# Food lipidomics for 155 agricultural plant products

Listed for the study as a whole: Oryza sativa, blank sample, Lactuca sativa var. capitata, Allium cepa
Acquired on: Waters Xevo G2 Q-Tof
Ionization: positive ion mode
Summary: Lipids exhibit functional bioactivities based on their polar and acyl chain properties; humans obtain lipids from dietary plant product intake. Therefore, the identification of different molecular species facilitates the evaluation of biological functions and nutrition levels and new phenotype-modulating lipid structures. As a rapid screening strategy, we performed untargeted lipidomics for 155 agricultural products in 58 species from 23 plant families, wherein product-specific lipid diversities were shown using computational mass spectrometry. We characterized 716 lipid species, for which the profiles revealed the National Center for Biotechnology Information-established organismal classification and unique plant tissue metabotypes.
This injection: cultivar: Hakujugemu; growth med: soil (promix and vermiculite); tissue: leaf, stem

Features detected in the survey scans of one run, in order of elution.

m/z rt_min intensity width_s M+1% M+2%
903.566 4.14 2.2e3 9 - -
828.614 4.14 1.8e3 11 - -
1469.044 4.14 1.7e3 17 - -
770.573 4.18 3.5e5 9 49 14
591.496 4.18 4.6e4 9 - -
1516.126 4.18 1.4e4 9 - -
730.538 4.18 1.0e4 11 44 -
1469.069 4.18 8.8e3 15 - -
1511.112 4.18 8.2e3 9 - -
753.550 4.18 6.6e3 11 49 -
816.621 4.18 6.2e3 15 44 -
335.256 4.18 4.7e3 13 - -
811.604 4.18 3.1e3 9 - -
720.550 4.18 2.2e3 11 - -
758.566 4.22 1.0e6 9 45 12
716.519 4.22 2.8e5 9 45 12
766.556 4.22 6.2e4 11 45 -
577.516 4.22 5.7e4 9 44 -
749.529 4.22 3.7e4 9 43 -
960.660 4.22 2.2e4 6 57 -
1432.042 4.22 2.0e4 13 - -
1474.082 4.22 2.0e4 13 96 41
1465.048 4.22 1.4e4 9 - -
1507.093 4.22 1.4e4 9 87 -
1467.057 4.22 5.5e3 17 - -
1495.084 4.22 4.4e3 6 - -
1473.082 4.22 3.8e3 9 - -
1503.111 4.22 1.7e3 12 - -
796.589 4.25 1.2e5 8 51 16
744.552 4.25 2.0e4 8 49 27
617.513 4.25 1.2e4 8 - -
951.582 4.25 7.7e3 13 - -
919.558 4.25 6.9e3 8 - -
877.657 4.25 4.3e3 12 54 28
746.570 4.28 8.5e3 25 44 102
1500.099 4.28 2.0e3 15 98 -
630.506 4.32 1.2e5 6 46 10
579.532 4.32 3.7e4 12 38 -
768.572 4.32 3.6e4 12 49 -
751.543 4.32 2.0e4 8 - -
562.491 4.32 9.0e3 6 - -
1535.126 4.32 4.0e3 10 97 -
614.483 4.32 3.7e3 6 - -
1542.143 4.35 3.7e3 11 46 -
784.424 4.35 1.9e3 9 - -
784.581 4.39 6.5e5 11 48 14
734.565 4.39 7.8e4 11 44 -
742.536 4.39 6.3e4 9 44 -
430.378 4.39 5.0e4 13 35 -
429.371 4.39 1.9e4 9 - -
1568.162 4.39 1.1e4 7 88 -
842.636 4.39 7.0e3 11 43 -
1527.113 4.39 4.4e3 7 - -
806.563 4.39 2.5e3 9 - -
551.420 4.39 2.2e3 17 - -
692.517 4.39 2.0e3 9 - -
772.585 4.43 2.9e4 15 49 -
810.596 4.43 1.8e4 19 48 -
925.526 4.43 4.5e3 13 58 -
814.563 4.43 1.8e3 13 63 -
760.581 4.46 1.3e5 16 47 14
606.506 4.46 4.3e3 6 - -
683.519 4.46 2.1e3 10 - -
720.537 4.46 2.0e3 13 - -
907.519 4.50 5.6e5 8 71 39
718.535 4.50 1.4e4 8 - -
906.513 4.53 9.9e3 8 - -
568.426 4.53 2.7e3 19 - -
798.605 4.56 1.8e4 14 47 -
632.522 4.60 6.1e4 8 48 -
748.587 4.60 8.3e3 6 - -
615.497 4.60 4.9e3 8 - -
744.553 4.64 1.1e4 9 48 -
988.695 4.64 3.6e3 5 - -
597.485 4.64 1.9e3 14 - -
786.597 4.66 1.6e5 12 51 14
808.580 4.66 1.7e3 10 - -
537.533 4.70 1.1e4 6 33 -
774.599 4.70 6.1e3 7 43 -
889.508 4.70 4.6e3 6 74 -
776.614 4.76 4.1e4 7 46 -
907.521 4.76 2.9e4 7 79 45
569.433 4.76 3.1e3 20 - -
885.551 4.76 2.8e3 11 - -
800.623 4.76 2.2e3 18 - -
905.582 4.76 1.7e3 10 - -
996.704 4.79 2.8e3 8 - -
608.522 4.82 3.1e5 9 41 -
816.653 4.82 4.7e4 9 48 -
591.495 4.82 3.8e4 9 38 -
650.567 4.82 1.3e4 9 44 -
770.566 4.82 1.0e4 9 - -
613.477 4.82 8.3e3 9 35 -
313.272 4.82 8.2e3 10 - -
649.550 4.82 6.5e3 12 - -
622.538 4.82 4.9e3 9 - -
629.455 4.82 2.5e3 9 - -
611.547 4.82 1.7e3 15 - -
812.613 4.87 3.5e4 12 52 12
573.485 4.87 1.8e4 16 35 9
